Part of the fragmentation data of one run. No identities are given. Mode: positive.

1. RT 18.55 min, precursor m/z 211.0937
103.0519 | 4 / 117.0584 | 4 / 129.0500 | 4 / 131.0543 | 4 / 140.0511 | 6 / 167.0601 | 5 / 167.1034 | 5 / 168.0670 | 33
169.1088 | 5 / 181.0769 | 6 / 182.0819 | 9 / 183.0910 | 26 / 184.0928 | 5 / 196.0629 | 100 / 197.0664 | 31

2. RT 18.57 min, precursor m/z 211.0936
109.0522 | 4 / 114.0451 | 5 / 142.0572 | 5 / 166.0658 | 8 / 167.0611 | 10 / 168.0686 | 49 / 178.9323 | 5 / 181.0725 | 4
182.0829 | 19 / 183.0892 | 40 / 184.0930 | 6 / 193.0811 | 4 / 194.0767 | 4 / 195.0569 | 11 / 196.0637 | 100 / 197.0655 | 14

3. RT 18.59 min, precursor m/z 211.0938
168.0688 | 58 / 169.0704 | 11 / 181.0780 | 10 / 182.0853 | 11 / 183.0904 | 22 / 184.0933 | 14 / 193.0750 | 6 / 195.0543 | 8
196.0633 | 100 / 197.0673 | 18

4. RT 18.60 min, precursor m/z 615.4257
110.0687 | 11 / 120.0801 | 14 / 129.1020 | 76 / 136.0766 | 19 / 159.0906 | 13 / 201.1248 | 24 / 215.1405 | 12 / 225.1230 | 28
227.1760 | 13 / 229.1531 | 14 / 230.1239 | 12 / 242.1855 | 25 / 243.1335 | 100 / 245.1806 | 14 / 260.1962 | 59 / 261.2074 | 19
263.1450 | 12 / 296.1947 | 27 / 328.2272 | 13 / 356.2162 | 25 / 373.2782 | 13 / 484.3024 | 11

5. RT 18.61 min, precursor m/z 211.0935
142.0656 | 4 / 168.0676 | 51 / 169.0745 | 9 / 181.0752 | 11 / 182.0842 | 4 / 183.0918 | 29 / 184.0943 | 5 / 193.0746 | 5
195.0558 | 4 / 196.0634 | 100 / 197.0662 | 17

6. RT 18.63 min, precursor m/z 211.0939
168.0678 | 46 / 169.0716 | 6 / 181.0737 | 8 / 182.0825 | 13 / 183.0909 | 24 / 184.0957 | 5 / 196.0632 | 100 / 197.0676 | 13
209.0739 | 5

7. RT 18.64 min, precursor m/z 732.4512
120.0813 | 20 / 121.0834 | 7 / 136.0721 | 11 / 185.0901 | 11 / 231.1697 | 10 / 245.1305 | 8 / 280.1672 | 20 / 298.1757 | 51
318.1825 | 16 / 328.1854 | 7 / 372.1862 | 10 / 397.2409 | 14 / 398.2436 | 8 / 415.2541 | 100 / 416.2601 | 25 / 417.2642 | 9
427.2344 | 8 / 445.2477 | 9 / 484.2547 | 10 / 502.2679 | 10 / 562.3223 | 30 / 615.3530 | 8

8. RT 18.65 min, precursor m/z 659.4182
118.0856 | 8 / 120.0796 | 11 / 173.1274 | 27 / 187.1044 | 8 / 199.1818 | 14 / 201.1236 | 100 / 227.1766 | 22 / 229.1163 | 22
230.1178 | 14 / 233.1154 | 11 / 269.1834 | 16 / 270.1906 | 7 / 286.2108 | 10 / 314.2079 | 95 / 315.2087 | 35 / 328.1876 | 8
342.2026 | 29 / 346.1962 | 39 / 371.2156 | 7 / 400.2604 | 8 / 427.2889 | 18 / 542.3177 | 9

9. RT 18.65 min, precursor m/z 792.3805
116.0688 | 7 / 129.0590 | 6 / 135.8773 | 6 / 138.8458 | 7 / 141.0968 | 6 / 187.1245 | 8 / 211.1457 | 6 / 215.1414 | 8
215.1658 | 6 / 226.1066 | 6 / 229.1547 | 100 / 230.1566 | 26 / 286.1810 | 6 / 289.1855 | 6 / 317.1480 | 7 / 454.7482 | 8
531.2388 | 7 / 559.2357 | 12 / 604.2675 | 6 / 666.2849 | 9 / 789.4401 | 7 / 790.4270 | 11

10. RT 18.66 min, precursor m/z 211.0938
168.0681 | 40 / 169.0719 | 7 / 182.0822 | 10 / 183.0918 | 23 / 193.0770 | 5 / 196.0630 | 100 / 197.0660 | 17

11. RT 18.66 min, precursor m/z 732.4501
120.0805 | 17 / 171.1125 | 13 / 173.1275 | 7 / 185.0912 | 15 / 187.1436 | 7 / 201.1219 | 9 / 231.1728 | 14 / 245.1277 | 8
280.1654 | 17 / 298.1765 | 28 / 318.1826 | 12 / 372.1918 | 7 / 397.2411 | 8 / 415.2546 | 100 / 416.2549 | 33 / 417.2534 | 7
500.2814 | 7 / 502.2639 | 7 / 562.3212 | 20 / 563.3286 | 12 / 597.3392 | 10 / 616.3465 | 8

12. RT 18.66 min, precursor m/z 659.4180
118.0823 | 6 / 120.0818 | 6 / 129.1026 | 8 / 166.0852 | 6 / 173.1278 | 20 / 199.1814 | 20 / 201.1231 | 100 / 203.1258 | 7
215.1030 | 7 / 215.1396 | 6 / 227.1755 | 22 / 228.1714 | 6 / 229.1182 | 25 / 229.1533 | 6 / 233.1125 | 32 / 269.1837 | 14
286.1704 | 6 / 314.2062 | 80 / 315.2108 | 39 / 342.1990 | 9 / 346.1997 | 20 / 427.2917 | 6

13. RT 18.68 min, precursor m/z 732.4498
120.0816 | 17 / 171.1120 | 24 / 185.0936 | 8 / 201.1226 | 11 / 231.1682 | 15 / 273.1652 | 6 / 280.1688 | 11 / 298.1751 | 22
299.1800 | 6 / 318.1779 | 15 / 319.1964 | 6 / 332.1602 | 7 / 372.1925 | 8 / 415.2544 | 100 / 416.2599 | 29 / 417.2585 | 6
427.2338 | 6 / 502.2618 | 8 / 562.3217 | 21 / 563.3276 | 11 / 597.3394 | 10 / 598.3350 | 6

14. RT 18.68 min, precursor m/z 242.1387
54.9618 | 6 / 106.0666 | 9 / 111.0041 | 8 / 113.0600 | 7 / 115.0537 | 73 / 116.0617 | 81 / 117.0584 | 11 / 118.0641 | 6
120.0817 | 6 / 127.0351 | 7 / 128.9642 | 7 / 132.0817 | 19 / 133.0647 | 11 / 133.0861 | 13 / 143.0611 | 8 / 151.0313 | 35
152.0320 | 11 / 153.0311 | 13 / 155.0347 | 11 / 168.0582 | 100 / 169.0624 | 21 / 170.0529 | 44

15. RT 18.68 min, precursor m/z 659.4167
173.1282 | 34 / 174.1321 | 8 / 199.1796 | 17 / 201.1232 | 94 / 202.1249 | 12 / 215.1440 | 9 / 227.1744 | 21 / 229.1173 | 26
230.1220 | 9 / 233.1123 | 37 / 263.1425 | 8 / 269.1844 | 13 / 270.1920 | 9 / 314.2068 | 100 / 315.2115 | 17 / 342.2000 | 32
346.1965 | 21 / 347.1972 | 10 / 413.2503 | 12 / 427.2906 | 13 / 428.3001 | 9 / 542.3144 | 9

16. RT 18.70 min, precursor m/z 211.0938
98.0607 | 7 / 114.0973 | 6 / 115.0527 | 5 / 140.0495 | 5 / 142.0670 | 5 / 167.0650 | 5 / 168.0428 | 4 / 168.0678 | 44
169.0721 | 9 / 181.0754 | 7 / 182.0849 | 12 / 183.0911 | 23 / 184.0907 | 4 / 185.0699 | 5 / 196.0631 | 100 / 197.0641 | 20

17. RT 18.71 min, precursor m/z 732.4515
120.0803 | 35 / 171.1130 | 16 / 172.1094 | 10 / 185.0927 | 35 / 200.1419 | 9 / 201.1230 | 14 / 215.1338 | 10 / 231.1682 | 9
280.1654 | 10 / 298.1759 | 23 / 314.1439 | 10 / 318.1794 | 19 / 397.2468 | 13 / 401.2078 | 10 / 415.2535 | 100 / 416.2586 | 30
438.2435 | 9 / 445.2451 | 15 / 468.2843 | 9 / 502.2628 | 9 / 562.3247 | 28 / 597.3262 | 12

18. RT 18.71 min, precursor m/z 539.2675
120.0788 | 18 / 121.0855 | 5 / 136.0759 | 7 / 155.0804 | 6 / 166.0866 | 11 / 169.1373 | 6 / 173.1278 | 6 / 186.0887 | 8
212.1007 | 6 / 212.1378 | 7 / 215.1376 | 6 / 229.1518 | 6 / 231.1107 | 12 / 240.1348 | 6 / 249.1228 | 33 / 250.1242 | 9
263.1384 | 100 / 264.1424 | 20 / 267.1332 | 6 / 277.1224 | 6 / 279.1418 | 5 / 325.1841 | 8

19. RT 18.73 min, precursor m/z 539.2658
120.0815 | 27 / 129.0989 | 16 / 132.1017 | 7 / 136.0758 | 9 / 159.0896 | 5 / 166.0870 | 10 / 173.1302 | 8 / 187.0933 | 6
200.1372 | 6 / 212.1042 | 5 / 215.1381 | 8 / 218.1345 | 5 / 229.1629 | 5 / 231.1129 | 8 / 240.1040 | 5 / 249.1236 | 34
250.1321 | 8 / 263.1398 | 100 / 264.1413 | 29 / 267.1333 | 5 / 297.1541 | 5 / 357.0684 | 5

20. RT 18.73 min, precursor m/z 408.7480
120.0820 | 17 / 159.0932 | 11 / 165.0570 | 11 / 170.0574 | 10 / 182.0825 | 24 / 187.0878 | 10 / 197.1267 | 13 / 198.1285 | 12
200.1448 | 12 / 203.1426 | 22 / 204.1400 | 10 / 217.1342 | 19 / 227.1578 | 11 / 245.1288 | 13 / 263.1384 | 100 / 272.1732 | 34
273.1857 | 18 / 287.1814 | 14 / 288.1981 | 11 / 300.1713 | 27 / 340.2394 | 11 / 370.2005 | 14

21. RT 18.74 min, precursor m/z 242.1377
91.0534 | 6 / 101.9509 | 6 / 107.0499 | 7 / 110.0719 | 9 / 115.0533 | 33 / 116.0613 | 28 / 117.0642 | 15 / 117.1552 | 7
118.0656 | 7 / 123.1146 | 9 / 127.0321 | 6 / 132.0837 | 12 / 137.9618 | 7 / 138.9984 | 11 / 151.0306 | 20 / 152.0360 | 8
153.0338 | 11 / 168.0571 | 100 / 169.0612 | 13 / 170.0546 | 29 / 184.1660 | 7 / 216.0884 | 7

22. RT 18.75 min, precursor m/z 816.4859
200.1398 | 26 / 272.1762 | 52 / 287.1726 | 26 / 297.1576 | 35 / 300.1707 | 43 / 315.1656 | 67 / 323.1663 | 25 / 357.1846 | 22
410.2414 | 36 / 414.2140 | 25 / 428.2519 | 96 / 501.2447 | 53 / 517.2981 | 60 / 518.3019 | 27 / 541.3287 | 26 / 568.3223 | 24
586.3365 | 47 / 596.3212 | 56 / 614.3292 | 100 / 615.3344 | 42 / 699.4144 | 24 / 727.4090 | 44

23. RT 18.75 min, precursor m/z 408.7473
120.0813 | 22 / 130.0659 | 15 / 136.0763 | 14 / 159.0909 | 43 / 182.0839 | 30 / 187.0845 | 15 / 197.1289 | 17 / 201.1219 | 14
203.1366 | 24 / 217.1334 | 23 / 245.1294 | 15 / 255.1495 | 33 / 263.1384 | 100 / 264.1436 | 29 / 269.1588 | 20 / 272.1748 | 56
273.1796 | 25 / 297.1544 | 28 / 300.1675 | 36 / 340.2379 | 18 / 364.1282 | 15 / 369.1898 | 14

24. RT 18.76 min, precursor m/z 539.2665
120.0803 | 19 / 136.0758 | 8 / 166.0857 | 8 / 186.0899 | 4 / 197.1298 | 6 / 204.1005 | 5 / 212.1066 | 5 / 215.1376 | 9
217.1350 | 6 / 231.1119 | 14 / 249.1229 | 25 / 250.1258 | 13 / 263.1394 | 100 / 264.1420 | 13 / 265.1418 | 5 / 277.1156 | 5
297.1553 | 6 / 298.1629 | 5 / 325.1939 | 5

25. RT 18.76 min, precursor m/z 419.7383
120.0810 | 27 / 130.0655 | 17 / 131.0732 | 17 / 132.0817 | 20 / 144.0805 | 10 / 159.0904 | 91 / 160.0951 | 20 / 170.0597 | 100
171.0621 | 28 / 187.0868 | 13 / 189.1207 | 11 / 203.1415 | 16 / 226.1781 | 13 / 227.1565 | 13 / 228.0687 | 10 / 228.1567 | 16
255.1488 | 13 / 256.1531 | 12 / 258.1070 | 13 / 272.1775 | 37 / 273.1794 | 21 / 341.1610 | 20

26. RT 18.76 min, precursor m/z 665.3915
136.0753 | 13 / 147.1128 | 10 / 166.0878 | 7 / 173.1285 | 100 / 174.1312 | 9 / 201.1225 | 63 / 237.1244 | 8 / 240.0989 | 6
263.0999 | 8 / 263.1342 | 11 / 265.1175 | 7 / 267.1342 | 28 / 318.1776 | 6 / 352.7198 | 9 / 392.1995 | 6 / 403.1561 | 15
428.2825 | 11 / 430.2006 | 9 / 476.2133 | 7 / 486.2031 | 11 / 504.2086 | 11 / 591.3517 | 17

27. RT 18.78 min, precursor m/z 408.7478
120.0809 | 26 / 130.0648 | 32 / 136.0721 | 22 / 159.0918 | 53 / 166.0817 | 23 / 182.0810 | 30 / 200.1455 | 18 / 203.1375 | 32
217.1343 | 27 / 245.1251 | 19 / 263.1387 | 84 / 264.1430 | 32 / 272.1742 | 100 / 273.1764 | 24 / 287.1717 | 22 / 297.1592 | 30
300.1688 | 43 / 308.1981 | 16 / 315.1639 | 22 / 340.1678 | 17 / 340.2389 | 17 / 397.1902 | 21

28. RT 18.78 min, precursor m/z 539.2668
118.0858 | 4 / 120.0807 | 12 / 129.1036 | 5 / 136.0786 | 5 / 166.0868 | 13 / 173.1288 | 5 / 201.1332 | 6 / 204.1012 | 5
217.1339 | 7 / 219.1472 | 6 / 225.1268 | 4 / 231.1104 | 18 / 245.1282 | 5 / 247.1127 | 5 / 249.1235 | 24 / 250.1251 | 8
263.1391 | 100 / 264.1415 | 19 / 277.1148 | 5 / 278.1150 | 5 / 297.1505 | 5 / 328.2190 | 5

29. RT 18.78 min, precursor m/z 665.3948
120.0824 | 8 / 136.0784 | 10 / 147.1107 | 13 / 166.0838 | 8 / 173.1283 | 100 / 201.0909 | 7 / 201.1239 | 62 / 229.1163 | 9
229.1538 | 11 / 237.1180 | 9 / 263.1375 | 8 / 265.1171 | 13 / 267.1338 | 25 / 270.1460 | 8 / 288.1559 | 8 / 403.1642 | 22
428.2890 | 15 / 476.2135 | 8 / 504.2111 | 37 / 591.3462 | 13 / 592.3576 | 9 / 651.2807 | 10

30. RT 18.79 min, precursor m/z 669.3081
120.0816 | 17 / 129.0643 | 11 / 136.0751 | 100 / 173.1282 | 45 / 174.1305 | 11 / 237.1220 | 52 / 240.0981 | 31 / 241.1027 | 14
247.1076 | 21 / 249.1226 | 11 / 265.1167 | 45 / 266.1192 | 14 / 267.1346 | 68 / 332.1648 | 11 / 375.1653 | 23 / 403.1585 | 55
404.1646 | 15 / 412.1826 | 20 / 430.1921 | 18 / 486.1933 | 21 / 487.1838 | 16 / 504.2032 | 32

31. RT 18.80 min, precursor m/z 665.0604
120.0806 | 13 / 136.0756 | 8 / 147.1107 | 14 / 173.1288 | 100 / 174.1293 | 12 / 201.1233 | 69 / 229.1161 | 14 / 243.1340 | 10
267.1366 | 18 / 270.1454 | 9 / 288.1518 | 18 / 375.1700 | 8 / 383.2168 | 9 / 401.2399 | 10 / 403.1610 | 16 / 428.2894 | 13
476.2172 | 10 / 486.1928 | 12 / 504.2090 | 28 / 591.3610 | 12 / 592.3467 | 12 / 651.2650 | 9

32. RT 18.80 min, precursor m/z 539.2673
120.0815 | 21 / 129.1021 | 6 / 166.0859 | 5 / 204.1008 | 5 / 217.1330 | 4 / 219.1507 | 6 / 231.1129 | 10 / 249.1236 | 29
250.1257 | 9 / 263.1392 | 100 / 264.1419 | 18 / 265.1434 | 5 / 277.1187 | 4

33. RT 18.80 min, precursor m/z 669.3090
120.0814 | 44 / 136.0760 | 100 / 137.0743 | 22 / 166.0841 | 24 / 173.1287 | 61 / 201.1242 | 29 / 215.1380 | 16 / 237.1237 | 56
238.1228 | 23 / 240.0975 | 71 / 241.1017 | 15 / 247.1086 | 29 / 249.1234 | 13 / 265.1190 | 79 / 267.1338 | 71 / 375.1639 | 23
403.1618 | 56 / 412.1814 | 16 / 476.2011 | 14 / 486.2062 | 22 / 504.2075 | 61 / 505.2168 | 26

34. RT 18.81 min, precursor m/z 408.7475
103.0559 | 12 / 120.0832 | 48 / 137.0758 | 15 / 159.0919 | 15 / 200.1434 | 23 / 203.1412 | 18 / 217.1323 | 41 / 243.1603 | 11
245.1320 | 12 / 245.1858 | 11 / 246.1317 | 14 / 256.1124 | 13 / 263.1384 | 100 / 269.1617 | 15 / 272.1739 | 31 / 273.1794 | 12
297.1579 | 21 / 298.1627 | 14 / 315.1637 | 14 / 370.1472 | 12 / 382.2468 | 26 / 397.1739 | 13

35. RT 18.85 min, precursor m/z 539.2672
120.0816 | 10 / 129.0997 | 6 / 186.0917 | 4 / 231.1132 | 13 / 249.1233 | 25 / 250.1280 | 7 / 263.1388 | 100 / 264.1388 | 13

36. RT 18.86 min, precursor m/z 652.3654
118.0888 | 13 / 120.0798 | 13 / 136.0744 | 11 / 197.1250 | 14 / 199.1424 | 9 / 200.1418 | 14 / 202.0805 | 11 / 215.1398 | 100
216.1418 | 26 / 228.1256 | 9 / 229.1176 | 36 / 229.1536 | 19 / 234.1129 | 9 / 244.1339 | 12 / 343.1592 | 20 / 344.1712 | 10
428.2588 | 9 / 441.3071 | 11 / 497.2689 | 9 / 524.3077 | 15 / 583.2482 | 13 / 585.3339 | 9

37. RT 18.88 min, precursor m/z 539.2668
120.0799 | 13 / 143.1166 | 5 / 166.0848 | 6 / 171.1124 | 5 / 212.1014 | 4 / 217.1320 | 5 / 231.0664 | 4 / 231.1130 | 15
249.1242 | 24 / 250.1234 | 7 / 263.1393 | 100 / 264.1419 | 19 / 265.1393 | 4 / 325.1837 | 5

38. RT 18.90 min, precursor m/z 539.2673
120.0804 | 20 / 121.0859 | 5 / 129.1002 | 7 / 133.0831 | 4 / 166.0880 | 6 / 186.0919 | 5 / 187.1087 | 5 / 215.1402 | 5
217.1290 | 5 / 231.1118 | 16 / 232.1198 | 6 / 249.1232 | 31 / 250.1259 | 9 / 254.1560 | 4 / 263.1381 | 100 / 264.1427 | 32
277.1167 | 8 / 297.1523 | 5 / 383.1888 | 4

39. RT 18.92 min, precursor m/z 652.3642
133.0625 | 5 / 171.1159 | 5 / 182.0762 | 7 / 183.1115 | 5 / 199.1334 | 5 / 205.0914 | 5 / 213.1206 | 5 / 215.1383 | 100
216.0943 | 6 / 216.1406 | 18 / 229.1497 | 7 / 230.1138 | 8 / 243.1232 | 5 / 279.1295 | 13 / 279.1618 | 5 / 313.1502 | 7
344.1578 | 6 / 374.1702 | 5 / 408.2552 | 5 / 441.3187 | 6 / 456.2400 | 7 / 479.7491 | 5

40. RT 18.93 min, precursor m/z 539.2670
110.0723 | 5 / 118.0836 | 4 / 120.0811 | 20 / 136.0744 | 6 / 166.0873 | 4 / 169.0975 | 4 / 204.1030 | 5 / 212.1000 | 4
231.1110 | 18 / 247.1027 | 7 / 249.1235 | 20 / 250.1251 | 5 / 259.1037 | 5 / 263.1384 | 100 / 264.1413 | 19 / 297.1839 | 4
383.1897 | 5

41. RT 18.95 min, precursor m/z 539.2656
120.0802 | 13 / 129.1006 | 5 / 136.0727 | 6 / 143.1147 | 7 / 171.1145 | 5 / 187.1137 | 4 / 201.1201 | 5 / 212.1014 | 7
215.0983 | 6 / 217.1307 | 4 / 231.1131 | 6 / 233.1131 | 5 / 233.1559 | 8 / 242.1399 | 4 / 247.1068 | 5 / 249.1225 | 26
250.1248 | 7 / 259.1057 | 5 / 263.1388 | 100 / 264.1414 | 16 / 265.1492 | 5 / 273.1566 | 4

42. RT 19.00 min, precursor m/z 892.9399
117.0735 | 9 / 129.1043 | 9 / 191.1108 | 11 / 201.1285 | 13 / 215.1455 | 10 / 244.1318 | 9 / 245.1864 | 35 / 361.1373 | 10
363.2486 | 9 / 366.1353 | 11 / 368.1988 | 9 / 429.2695 | 100 / 430.2711 | 29 / 453.2108 | 14 / 516.3011 | 65 / 517.3080 | 12
582.2562 | 11 / 583.2794 | 10 / 584.2477 | 15 / 774.3564 | 12 / 796.3473 | 16 / 883.3639 | 10

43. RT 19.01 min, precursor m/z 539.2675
102.0536 | 9 / 120.0811 | 22 / 129.1019 | 8 / 143.1232 | 14 / 166.0827 | 11 / 189.1273 | 10 / 212.1072 | 9 / 229.1591 | 10
231.1086 | 11 / 249.1223 | 57 / 250.1282 | 9 / 259.1088 | 8 / 263.1405 | 100 / 264.1418 | 20 / 265.1408 | 11 / 275.1024 | 7
277.1175 | 11 / 278.1242 | 8 / 297.1562 | 13 / 325.1481 | 8 / 325.1911 | 12 / 438.2385 | 11

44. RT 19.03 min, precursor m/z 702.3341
120.0799 | 19 / 136.0759 | 11 / 169.1295 | 13 / 186.0938 | 8 / 187.1137 | 8 / 217.1344 | 45 / 229.1568 | 12 / 245.1291 | 89
246.1304 | 22 / 249.1213 | 11 / 250.1270 | 10 / 259.1107 | 9 / 277.1181 | 25 / 328.1865 | 12 / 329.1504 | 20 / 330.1503 | 9
356.1637 | 12 / 374.1720 | 20 / 375.1688 | 11 / 426.2013 | 100 / 427.2041 | 36 / 473.6849 | 9

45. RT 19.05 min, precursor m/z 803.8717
118.0823 | 5 / 120.0760 | 5 / 137.8286 | 5 / 169.0648 | 5 / 171.1548 | 5 / 183.1453 | 5 / 186.1359 | 6 / 199.1698 | 5
226.1331 | 6 / 229.1547 | 100 / 230.1557 | 15 / 231.1674 | 21 / 261.1491 | 6 / 261.1716 | 6 / 328.2182 | 13 / 334.1850 | 5
455.1893 | 6 / 461.2494 | 5 / 562.1566 | 6 / 698.2509 | 7 / 699.2652 | 7 / 785.3710 | 6

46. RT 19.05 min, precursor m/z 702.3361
120.0807 | 14 / 183.1477 | 9 / 211.1415 | 9 / 217.1330 | 49 / 218.1370 | 10 / 229.1539 | 8 / 245.0748 | 8 / 245.1293 | 65
246.1312 | 19 / 249.1207 | 17 / 250.1228 | 7 / 259.1057 | 8 / 263.1434 | 10 / 277.1169 | 25 / 278.1255 | 9 / 286.1440 | 7
296.1257 | 8 / 329.1526 | 29 / 356.1585 | 8 / 426.2043 | 100 / 427.2041 | 33 / 428.2079 | 9

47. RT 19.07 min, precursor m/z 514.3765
118.0851 | 16 / 129.0644 | 15 / 129.0997 | 11 / 143.1181 | 47 / 144.1199 | 10 / 159.0911 | 51 / 159.1103 | 44 / 165.0588 | 15
171.1129 | 100 / 175.1154 | 12 / 185.1607 | 15 / 199.1789 | 33 / 203.1399 | 12 / 227.1766 | 24 / 231.1699 | 52 / 232.1714 | 13
239.1745 | 36 / 256.2013 | 16 / 273.1741 | 10 / 284.1973 | 70 / 285.1980 | 31 / 300.1641 | 10

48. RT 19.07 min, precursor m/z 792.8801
74.9486 | 6 / 175.0259 | 5 / 178.0611 | 5 / 182.0844 | 6 / 213.1641 | 5 / 226.1212 | 5 / 229.1544 | 100 / 230.1579 | 15
231.1582 | 5 / 245.1143 | 5 / 358.1624 | 5 / 408.2350 | 5 / 431.1595 | 5 / 470.2167 | 5 / 474.9535 | 5 / 480.2499 | 5
498.2451 | 6 / 532.2523 | 6 / 577.3003 | 5 / 600.8223 | 6 / 679.3596 | 5 / 773.3220 | 6

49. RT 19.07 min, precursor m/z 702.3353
120.0801 | 31 / 121.0825 | 10 / 136.0755 | 12 / 159.0897 | 10 / 185.1716 | 11 / 217.1327 | 75 / 218.1341 | 9 / 229.1556 | 10
245.1282 | 91 / 246.1290 | 23 / 249.1240 | 19 / 259.1035 | 9 / 277.1151 | 32 / 278.1151 | 8 / 329.1487 | 26 / 330.1520 | 9
342.2003 | 11 / 356.1606 | 11 / 374.1775 | 13 / 426.2014 | 100 / 427.2029 | 24 / 428.2111 | 8

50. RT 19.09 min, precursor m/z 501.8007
67.9956 | 13 / 110.0677 | 13 / 132.1040 | 15 / 159.0918 | 84 / 159.1124 | 100 / 160.0968 | 17 / 166.0850 | 14 / 187.1083 | 21
203.1390 | 48 / 204.1432 | 14 / 288.1790 | 15 / 297.1539 | 25 / 300.1707 | 18 / 315.1688 | 14 / 355.1781 | 16 / 371.2224 | 11
373.1873 | 54 / 374.1854 | 12 / 410.2395 | 15 / 428.2477 | 16 / 483.2466 | 17 / 486.2726 | 14

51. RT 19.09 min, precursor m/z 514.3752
110.0705 | 12 / 120.0817 | 13 / 130.0622 | 16 / 143.1187 | 62 / 159.0912 | 78 / 159.1119 | 76 / 160.0963 | 14 / 170.0597 | 12
171.1130 | 86 / 172.1130 | 22 / 187.0915 | 13 / 187.1104 | 14 / 199.1795 | 51 / 200.1853 | 14 / 227.1812 | 18 / 231.1728 | 27
239.1757 | 30 / 256.1996 | 11 / 272.1730 | 11 / 284.1974 | 100 / 285.2003 | 15 / 286.1441 | 11

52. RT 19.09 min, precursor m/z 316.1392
110.0702 | 11 / 113.0579 | 9 / 118.0665 | 24 / 130.0651 | 47 / 131.0697 | 14 / 132.0814 | 49 / 144.0461 | 10 / 146.0601 | 20
147.0640 | 14 / 149.0591 | 11 / 157.0089 | 9 / 159.0899 | 43 / 160.0950 | 12 / 169.0776 | 25 / 170.0613 | 36 / 188.0700 | 100
189.0788 | 16 / 218.0861 | 9 / 225.1026 | 22 / 226.1056 | 10 / 252.9639 | 11 / 270.1127 | 9

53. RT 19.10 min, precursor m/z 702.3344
116.0714 | 9 / 185.1645 | 10 / 211.1487 | 8 / 217.1333 | 67 / 218.1408 | 12 / 229.1524 | 8 / 231.1134 | 8 / 242.1494 | 10
245.1291 | 58 / 246.1342 | 12 / 247.1323 | 8 / 249.1265 | 18 / 260.1109 | 6 / 263.1322 | 6 / 277.1176 | 36 / 278.1167 | 10
329.1485 | 31 / 356.1547 | 7 / 357.2119 | 8 / 374.1668 | 21 / 426.2002 | 100 / 427.2080 | 29

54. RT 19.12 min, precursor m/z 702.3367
187.1408 | 8 / 202.1205 | 6 / 217.1320 | 50 / 218.1325 | 10 / 231.1099 | 7 / 245.1266 | 78 / 246.1365 | 13 / 247.1426 | 8
249.1224 | 21 / 250.1207 | 6 / 277.1192 | 18 / 278.1214 | 8 / 306.1282 | 7 / 316.1505 | 12 / 329.1490 | 16 / 330.1532 | 6
367.6761 | 6 / 374.1753 | 9 / 375.1758 | 8 / 426.2000 | 100 / 427.2046 | 20 / 428.2134 | 6

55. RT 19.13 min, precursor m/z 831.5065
116.0697 | 8 / 130.0463 | 7 / 201.0654 | 7 / 229.1551 | 100 / 230.1597 | 9 / 316.1517 | 8 / 329.1848 | 7 / 331.1789 | 8
389.6913 | 7 / 401.2377 | 10 / 403.2476 | 12 / 411.2230 | 15 / 429.2312 | 26 / 443.2549 | 9 / 514.3201 | 12 / 524.2966 | 17
542.3145 | 19 / 543.3204 | 10 / 583.3123 | 16 / 643.3586 | 13 / 643.4030 | 14 / 697.3920 | 9

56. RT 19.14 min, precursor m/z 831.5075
173.1269 | 10 / 201.1247 | 12 / 216.1030 | 8 / 229.1555 | 100 / 230.1552 | 14 / 244.1407 | 8 / 290.1805 | 9 / 314.2044 | 10
316.1477 | 20 / 328.2199 | 12 / 331.1827 | 9 / 342.2053 | 10 / 401.2437 | 9 / 429.2343 | 15 / 514.3190 | 10 / 524.3083 | 15
541.2278 | 9 / 542.3177 | 26 / 625.3588 | 10 / 643.3766 | 12 / 696.3965 | 10 / 715.4454 | 8

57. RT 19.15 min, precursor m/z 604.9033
110.0740 | 8 / 129.1010 | 11 / 166.0828 | 20 / 214.1144 | 8 / 228.1338 | 12 / 228.8499 | 8 / 229.1549 | 100 / 230.1018 | 8
230.1578 | 18 / 238.1345 | 9 / 245.1839 | 8 / 263.1362 | 15 / 279.1652 | 10 / 286.1386 | 12 / 296.1865 | 10 / 300.1532 | 14
327.2007 | 9 / 328.2234 | 13 / 341.2158 | 26 / 344.1937 | 8 / 413.1642 | 9 / 573.4709 | 10

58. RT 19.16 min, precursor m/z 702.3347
116.0700 | 8 / 120.0816 | 13 / 187.0865 | 7 / 187.1089 | 8 / 201.1189 | 6 / 211.1438 | 6 / 217.1320 | 46 / 218.1381 | 10
245.1287 | 62 / 246.1313 | 12 / 249.1235 | 25 / 250.1293 | 7 / 277.1175 | 31 / 329.1478 | 19 / 330.1563 | 10 / 356.1629 | 15
374.1674 | 13 / 426.2010 | 100 / 427.2052 | 26 / 428.2112 | 12 / 488.1463 | 7 / 521.2344 | 9

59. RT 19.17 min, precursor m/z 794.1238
88.0620 | 7 / 132.0991 | 9 / 136.0725 | 14 / 205.1006 | 6 / 213.1236 | 5 / 217.1184 | 5 / 229.1544 | 100 / 230.1576 | 15
251.1113 | 6 / 254.1987 | 5 / 263.1468 | 5 / 279.1785 | 5 / 288.2195 | 5 / 294.1837 | 5 / 329.2138 | 5 / 405.2040 | 5
407.7330 | 5 / 455.1710 | 12 / 473.1866 | 5 / 476.1372 | 5 / 489.2598 | 7 / 568.8669 | 7

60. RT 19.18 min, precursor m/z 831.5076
116.0745 | 9 / 120.0827 | 9 / 195.1104 | 10 / 213.1236 | 10 / 215.1400 | 9 / 227.1748 | 7 / 229.1541 | 100 / 230.1583 | 15
240.0948 | 7 / 316.1585 | 8 / 344.1513 | 8 / 411.2208 | 8 / 429.2291 | 8 / 430.2437 | 8 / 443.2522 | 7 / 454.1848 | 8
514.3172 | 7 / 542.3118 | 25 / 583.3096 | 8 / 643.3652 | 8 / 696.3796 | 8 / 697.3936 | 8

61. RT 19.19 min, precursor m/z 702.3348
120.0808 | 18 / 200.1831 | 6 / 201.1304 | 7 / 203.1174 | 7 / 212.1071 | 7 / 217.1351 | 65 / 218.1393 | 7 / 229.1190 | 9
231.1089 | 8 / 245.1282 | 49 / 246.1304 | 15 / 247.1378 | 7 / 249.1223 | 20 / 250.1267 | 8 / 277.1205 | 12 / 329.1462 | 32
330.1490 | 10 / 355.2300 | 7 / 356.1552 | 9 / 426.2007 | 100 / 427.2074 | 28 / 428.2134 | 10

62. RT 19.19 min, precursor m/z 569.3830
149.8920 | 8 / 201.1206 | 21 / 204.0961 | 8 / 228.1786 | 9 / 229.1172 | 60 / 229.1544 | 100 / 230.1198 | 18 / 230.1562 | 20
231.1636 | 10 / 242.1526 | 11 / 263.1419 | 9 / 327.2275 | 8 / 339.1618 | 10 / 342.2112 | 11 / 397.2447 | 8 / 439.3228 | 9
440.3239 | 11 / 441.2708 | 9 / 455.3141 | 9 / 456.3108 | 15 / 555.3888 | 11 / 569.3878 | 15

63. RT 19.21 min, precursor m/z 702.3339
120.0800 | 14 / 217.1339 | 53 / 218.1363 | 13 / 229.1234 | 8 / 242.1490 | 7 / 245.1296 | 61 / 249.1236 | 17 / 263.1376 | 13
277.1213 | 21 / 278.1230 | 8 / 329.1473 | 33 / 330.1463 | 12 / 342.1975 | 7 / 346.1866 | 9 / 356.1595 | 14 / 374.1733 | 7
387.1353 | 9 / 426.2006 | 100 / 427.2043 | 25 / 428.2084 | 15 / 475.2263 | 7 / 503.2262 | 8

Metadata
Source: Homo sapiens
Instrument: maXis
Material: sputum
Clinical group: cystic fibrosis
Method: maXis instrument, HPLC
Project: CF sputum HPLC CF v non-CF maxis
Tags: Cystic Fibrosis
